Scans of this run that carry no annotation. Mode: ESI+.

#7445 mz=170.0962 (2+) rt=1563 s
|peak_mz|height|
|---:|---:|
|92.049|8|
|93.057|8|
|110.068|1|
|111.092|4|
|124.006|3|
|124.087|1|
|145.967|1|
|163.977|1|
|170.096|100|

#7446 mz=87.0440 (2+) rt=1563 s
|peak_mz|height|
|---:|---:|
|53.039|4|
|59.049|12|
|59.061|9|
|69.034|6|
|70.065|100|
|87.044|66|

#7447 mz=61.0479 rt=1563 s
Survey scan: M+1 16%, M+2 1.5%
|peak_mz|height|
|---:|---:|
|61.042|17|
|61.048|100|

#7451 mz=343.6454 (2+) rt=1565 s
|peak_mz|height|
|---:|---:|
|58.065|4|
|70.065|6|
|74.060|19|
|82.065|2|
|85.028|5|
|86.060|35|
|87.063|2|
|97.028|2|
|98.060|10|
|100.076|2|
|110.060|8|
|112.076|3|
|116.071|2|
|128.071|2|
|132.011|2|
|139.003|10|
|140.071|4|
|157.013|11|
|158.081|9|
|176.092|27|
|177.095|3|
|186.087|3|
|190.053|2|
|203.114|2|
|204.098|3|
|221.124|13|
|222.128|2|
|246.119|19|
|247.123|3|
|263.146|100|
|264.150|14|
|291.141|4|
|321.151|3|
|466.208|2|
|510.198|3|
|511.200|2|

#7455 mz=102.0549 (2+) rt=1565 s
|peak_mz|height|
|---:|---:|
|55.055|1|
|56.050|100|
|57.070|13|
|58.065|4|
|58.074|15|
|60.045|19|
|60.081|12|
|74.024|1|
|74.060|8|
|74.096|3|
|84.044|29|
|84.081|4|
|85.028|4|
|85.065|3|
|102.055|25|

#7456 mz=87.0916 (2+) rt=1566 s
|peak_mz|height|
|---:|---:|
|53.039|2|
|58.065|1|
|59.049|6|
|59.061|4|
|69.034|3|
|70.065|67|
|87.092|100|

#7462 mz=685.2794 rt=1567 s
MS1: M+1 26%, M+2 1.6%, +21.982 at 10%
|peak_mz|height|
|---:|---:|
|60.056|2|
|74.060|2|
|86.060|3|
|98.060|1|
|110.060|1|
|126.055|1|
|140.070|2|
|142.032|1|
|158.081|3|
|168.048|1|
|176.092|19|
|186.022|1|
|186.087|6|
|203.114|2|
|204.069|3|
|204.098|4|
|212.038|1|
|218.102|2|
|221.124|20|
|246.119|31|
|263.146|100|
|276.089|1|
|286.128|1|
|291.141|2|
|302.123|3|
|607.305|2|

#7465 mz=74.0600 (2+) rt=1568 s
|peak_mz|height|
|---:|---:|
|56.050|18|
|57.034|27|
|74.060|100|

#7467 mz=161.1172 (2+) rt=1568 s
|peak_mz|height|
|---:|---:|
|52.490|4|
|53.804|5|
|57.070|7|
|58.244|4|
|61.214|4|
|63.966|4|
|72.081|20|
|81.257|5|
|87.044|100|
|100.230|5|
|105.070|29|
|106.062|5|
|109.858|5|
|117.070|5|
|118.967|10|
|119.019|34|
|119.086|23|
|119.968|24|
|119.971|6|
|120.066|6|
|123.123|5|
|123.393|6|
|126.499|5|
|127.229|6|
|133.065|90|
|133.101|33|
|135.064|5|
|137.030|8|
|144.102|10|
|154.965|9|
|173.084|5|
|179.880|6|

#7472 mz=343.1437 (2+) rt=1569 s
|peak_mz|height|
|---:|---:|
|57.070|1|
|58.065|3|
|60.056|2|
|69.034|1|
|70.065|3|
|74.060|19|
|82.065|2|
|85.028|5|
|86.060|32|
|94.065|1|
|97.028|1|
|98.060|10|
|100.076|2|
|110.060|7|
|112.076|3|
|128.071|2|
|132.012|1|
|139.003|10|
|140.071|4|
|157.013|10|
|158.081|8|
|176.092|26|
|177.095|2|
|186.087|4|
|190.053|2|
|203.114|2|
|204.098|3|
|221.124|11|
|246.119|16|
|263.146|100|
|264.150|5|
|291.141|4|
|321.151|3|
|466.207|2|
|469.557|1|
|510.198|4|

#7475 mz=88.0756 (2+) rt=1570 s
|peak_mz|height|
|---:|---:|
|53.003|1|
|53.039|1|
|56.050|1|
|60.045|3|
|70.065|33|
|71.049|2|
|71.069|2|
|72.998|3|
|88.076|100|

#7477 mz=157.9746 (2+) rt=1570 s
|peak_mz|height|
|---:|---:|
|56.965|2|
|57.935|7|
|72.081|3|
|75.945|4|
|93.956|7|
|98.096|1|
|98.975|36|
|116.002|1|
|116.972|100|
|116.986|30|
|126.968|2|
|131.995|8|
|134.959|8|
|134.997|15|
|152.969|35|
|153.007|2|
|157.975|1|
|170.980|5|
|175.985|5|

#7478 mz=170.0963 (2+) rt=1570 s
|peak_mz|height|
|---:|---:|
|91.622|1|
|92.049|8|
|93.057|7|
|111.092|4|
|124.006|3|
|124.087|1|
|163.977|1|
|170.096|100|

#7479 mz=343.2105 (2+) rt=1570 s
|peak_mz|height|
|---:|---:|
|58.065|5|
|60.056|2|
|63.604|1|
|69.034|2|
|70.065|6|
|74.060|21|
|82.065|2|
|84.081|2|
|85.028|5|
|86.060|40|
|87.063|2|
|94.065|1|
|97.028|2|
|98.060|12|
|100.076|2|
|110.060|8|
|112.076|4|
|116.071|2|
|126.055|2|
|128.071|2|
|132.012|2|
|139.003|14|
|140.071|4|
|157.013|8|
|158.081|7|
|176.092|22|
|186.087|6|
|190.053|2|
|203.114|2|
|204.098|7|
|221.124|19|
|246.119|30|
|263.146|100|
|264.150|6|
|291.141|3|
|321.151|1|

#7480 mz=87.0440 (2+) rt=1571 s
|peak_mz|height|
|---:|---:|
|53.039|3|
|58.065|1|
|59.049|9|
|59.061|9|
|69.034|4|
|70.065|100|
|87.044|62|

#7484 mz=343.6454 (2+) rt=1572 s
|peak_mz|height|
|---:|---:|
|57.070|1|
|58.065|5|
|60.056|1|
|69.034|1|
|70.065|5|
|74.060|19|
|82.065|2|
|85.028|4|
|86.060|36|
|87.063|3|
|98.060|10|
|100.076|2|
|110.060|7|
|112.076|3|
|116.071|2|
|128.071|2|
|139.003|10|
|140.071|5|
|157.013|11|
|158.081|9|
|176.092|26|
|177.095|4|
|186.087|4|
|190.053|2|
|203.114|1|
|204.098|2|
|221.124|12|
|230.048|2|
|246.119|19|
|247.123|2|
|263.146|100|
|264.150|15|
|291.141|5|
|321.151|3|
|469.556|1|
|510.198|3|

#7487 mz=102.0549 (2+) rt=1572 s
|peak_mz|height|
|---:|---:|
|55.055|2|
|56.050|100|
|57.070|13|
|58.065|3|
|58.074|16|
|60.045|17|
|60.064|2|
|60.081|13|
|74.024|2|
|74.060|8|
|74.096|5|
|84.044|31|
|84.081|3|
|85.028|4|
|85.065|2|
|102.055|23|

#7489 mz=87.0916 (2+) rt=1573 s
|peak_mz|height|
|---:|---:|
|53.039|2|
|58.065|1|
|59.049|7|
|59.061|6|
|69.034|3|
|70.065|67|
|87.092|100|

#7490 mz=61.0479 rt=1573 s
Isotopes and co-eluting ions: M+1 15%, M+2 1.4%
|peak_mz|height|
|---:|---:|
|61.042|18|
|61.048|100|

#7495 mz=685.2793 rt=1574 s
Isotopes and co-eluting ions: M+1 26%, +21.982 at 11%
|peak_mz|height|
|---:|---:|
|60.056|2|
|74.060|2|
|86.060|3|
|98.060|1|
|110.060|2|
|132.011|1|
|140.071|1|
|142.032|2|
|152.071|1|
|158.081|3|
|168.048|1|
|176.092|20|
|186.058|1|
|186.087|6|
|203.114|2|
|204.069|4|
|204.098|3|
|218.102|2|
|221.124|20|
|246.119|31|
|263.146|100|
|276.090|1|
|291.141|2|
|302.123|4|
|607.305|3|
|641.290|1|

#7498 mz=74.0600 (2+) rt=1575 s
|peak_mz|height|
|---:|---:|
|56.050|16|
|57.034|25|
|74.060|100|

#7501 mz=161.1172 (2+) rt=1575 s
|peak_mz|height|
|---:|---:|
|53.970|3|
|55.055|4|
|57.070|8|
|59.049|7|
|62.423|3|
|63.301|3|
|64.601|3|
|65.379|3|
|72.081|8|
|75.839|3|
|77.566|4|
|78.767|3|
|79.898|3|
|81.070|5|
|87.044|100|
|87.960|3|
|90.076|3|
|90.672|4|
|105.070|9|
|118.967|4|
|119.019|26|
|119.086|8|
|119.968|8|
|120.066|3|
|133.065|47|
|133.101|16|
|137.030|4|
|144.103|5|
|155.965|7|

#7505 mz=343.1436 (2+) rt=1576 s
|peak_mz|height|
|---:|---:|
|57.070|2|
|58.065|4|
|60.056|2|
|69.034|1|
|70.065|4|
|74.060|19|
|82.065|2|
|84.081|1|
|85.028|5|
|86.060|33|
|94.065|1|
|97.028|2|
|98.060|10|
|100.076|2|
|110.060|8|
|112.076|3|
|116.071|1|
|128.071|2|
|132.011|1|
|139.003|12|
|140.071|4|
|157.013|12|
|158.081|9|
|176.092|27|
|186.087|4|
|190.053|2|
|203.114|2|
|204.098|2|
|221.124|12|
|246.119|20|
|263.146|100|
|264.150|5|
|291.141|5|
|321.151|3|
|469.558|1|
|510.199|3|

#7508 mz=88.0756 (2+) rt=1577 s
|peak_mz|height|
|---:|---:|
|53.039|1|
|56.050|1|
|60.045|4|
|70.065|34|
|71.049|2|
|71.069|1|
|72.998|3|
|88.076|100|

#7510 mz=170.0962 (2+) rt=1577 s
|peak_mz|height|
|---:|---:|
|92.049|7|
|93.057|7|
|111.092|5|
|124.006|3|
|124.087|1|
|145.967|1|
|152.071|1|
|153.070|1|
|163.977|2|
|170.096|100|

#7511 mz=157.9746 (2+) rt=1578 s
|peak_mz|height|
|---:|---:|
|56.965|3|
|57.935|8|
|72.081|3|
|72.958|1|
|75.945|4|
|91.621|2|
|93.956|6|
|98.096|2|
|98.975|36|
|116.972|100|
|116.986|28|
|126.968|2|
|131.995|11|
|134.959|11|
|134.997|14|
|152.969|38|
|170.980|4|
|175.985|5|

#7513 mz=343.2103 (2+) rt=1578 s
|peak_mz|height|
|---:|---:|
|56.050|2|
|57.070|2|
|58.065|5|
|60.056|2|
|63.604|1|
|69.034|2|
|70.065|7|
|74.060|25|
|82.065|2|
|84.081|1|
|85.028|5|
|86.060|44|
|94.065|2|
|98.060|12|
|100.076|2|
|110.060|9|
|112.076|4|
|116.071|2|
|128.071|2|
|132.011|2|
|139.003|16|
|140.071|5|
|157.013|10|
|158.081|8|
|176.092|22|
|177.095|1|
|186.087|6|
|190.053|3|
|203.114|2|
|204.098|6|
|221.124|20|
|246.119|30|
|247.124|2|
|263.146|100|
|264.150|6|
|291.141|4|

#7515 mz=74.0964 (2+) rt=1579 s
|peak_mz|height|
|---:|---:|
|56.050|4|
|57.034|6|
|74.096|100|

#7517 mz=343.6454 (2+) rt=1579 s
|peak_mz|height|
|---:|---:|
|58.065|5|
|60.056|2|
|69.034|1|
|70.065|5|
|74.060|21|
|82.065|2|
|85.028|5|
|86.060|38|
|87.063|2|
|97.028|2|
|98.060|11|
|100.076|2|
|110.060|8|
|112.076|4|
|128.071|2|
|132.011|2|
|139.003|10|
|140.071|4|
|157.013|13|
|158.081|9|
|159.084|1|
|176.092|27|
|177.095|3|
|186.087|4|
|190.053|2|
|203.114|2|
|204.098|3|
|221.124|14|
|246.119|20|
|247.124|2|
|263.146|100|
|264.150|14|
|291.141|5|
|321.151|3|
|510.198|3|
|511.200|2|

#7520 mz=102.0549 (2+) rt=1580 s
|peak_mz|height|
|---:|---:|
|55.055|2|
|56.050|100|
|57.070|14|
|58.065|3|
|58.074|13|
|60.045|16|
|60.081|12|
|74.060|6|
|74.096|3|
|84.044|29|
|84.081|4|
|85.028|4|
|85.065|1|
|102.055|22|

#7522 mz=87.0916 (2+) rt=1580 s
|peak_mz|height|
|---:|---:|
|53.003|1|
|53.039|1|
|58.065|1|
|59.049|7|
|59.061|5|
|69.034|4|
|70.065|60|
|87.092|100|

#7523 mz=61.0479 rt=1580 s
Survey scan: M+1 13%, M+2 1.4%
|peak_mz|height|
|---:|---:|
|61.042|17|
|61.048|100|

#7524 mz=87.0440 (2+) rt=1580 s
|peak_mz|height|
|---:|---:|
|53.003|1|
|53.039|2|
|58.065|2|
|59.049|10|
|59.061|8|
|69.034|4|
|70.065|100|
|87.044|60|

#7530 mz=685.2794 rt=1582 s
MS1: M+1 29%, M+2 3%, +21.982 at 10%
|peak_mz|height|
|---:|---:|
|60.056|2|
|74.060|2|
|86.060|3|
|98.060|1|
|110.060|2|
|126.055|1|
|128.071|1|
|140.071|2|
|142.032|1|
|152.071|1|
|158.081|3|
|160.043|1|
|176.092|18|
|186.087|5|
|203.114|3|
|204.069|4|
|204.098|4|
|218.102|2|
|221.124|19|
|246.119|29|
|263.146|100|
|276.090|1|
|291.141|2|
|302.123|4|
|361.143|1|
|607.305|3|
|641.291|1|

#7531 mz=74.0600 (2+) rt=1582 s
|peak_mz|height|
|---:|---:|
|56.050|16|
|57.034|27|
|74.060|100|

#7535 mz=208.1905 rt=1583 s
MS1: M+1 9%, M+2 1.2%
|peak_mz|height|
|---:|---:|
|51.952|3|
|79.064|4|
|92.034|4|
|100.015|3|
|110.060|4|
|120.993|4|
|165.139|100|

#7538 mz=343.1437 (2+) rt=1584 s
|peak_mz|height|
|---:|---:|
|57.070|1|
|58.065|4|
|60.056|2|
|69.034|1|
|70.065|4|
|74.060|19|
|82.065|2|
|84.081|1|
|85.028|4|
|86.060|34|
|97.028|1|
|98.060|9|
|100.076|2|
|110.060|7|
|112.076|3|
|126.055|1|
|128.071|1|
|139.003|14|
|140.071|4|
|157.013|14|
|158.081|8|
|176.092|25|
|186.087|4|
|190.053|2|
|203.114|2|
|204.098|3|
|221.124|12|
|230.048|1|
|246.119|17|
|263.146|100|
|264.150|4|
|291.141|5|
|321.151|3|
|466.207|1|
|469.556|2|
|510.197|4|

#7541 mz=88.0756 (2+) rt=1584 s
|peak_mz|height|
|---:|---:|
|53.039|1|
|56.050|1|
|60.045|3|
|70.065|34|
|71.049|2|
|71.068|2|
|72.998|4|
|88.076|100|

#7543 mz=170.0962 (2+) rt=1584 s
|peak_mz|height|
|---:|---:|
|92.049|8|
|93.057|8|
|111.092|4|
|124.006|3|
|124.087|1|
|153.070|1|
|163.977|1|
|170.096|100|

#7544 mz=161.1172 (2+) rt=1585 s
|peak_mz|height|
|---:|---:|
|55.055|6|
|56.431|4|
|56.526|3|
|57.070|22|
|57.296|4|
|59.009|4|
|64.435|4|
|72.081|26|
|77.724|4|
|87.044|100|
|87.803|4|
|89.336|3|
|91.387|4|
|91.623|6|
|93.070|6|
|95.441|4|
|96.995|5|
|105.070|24|
|109.548|4|
|117.070|5|
|118.264|4|
|118.968|7|
|119.019|52|
|119.086|27|
|119.968|16|
|119.971|6|
|133.065|83|
|133.101|22|
|135.650|4|
|137.030|8|
|143.086|5|
|144.102|7|
|155.965|7|

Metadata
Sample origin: Mus musculus
MS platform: Thermo Exactive Plus Orbitrap
Method: HILIC, positive mode
Time: 9 h
Treatment: LPS
Material: bone marrow-derived macrophages
Genotype: wild type
This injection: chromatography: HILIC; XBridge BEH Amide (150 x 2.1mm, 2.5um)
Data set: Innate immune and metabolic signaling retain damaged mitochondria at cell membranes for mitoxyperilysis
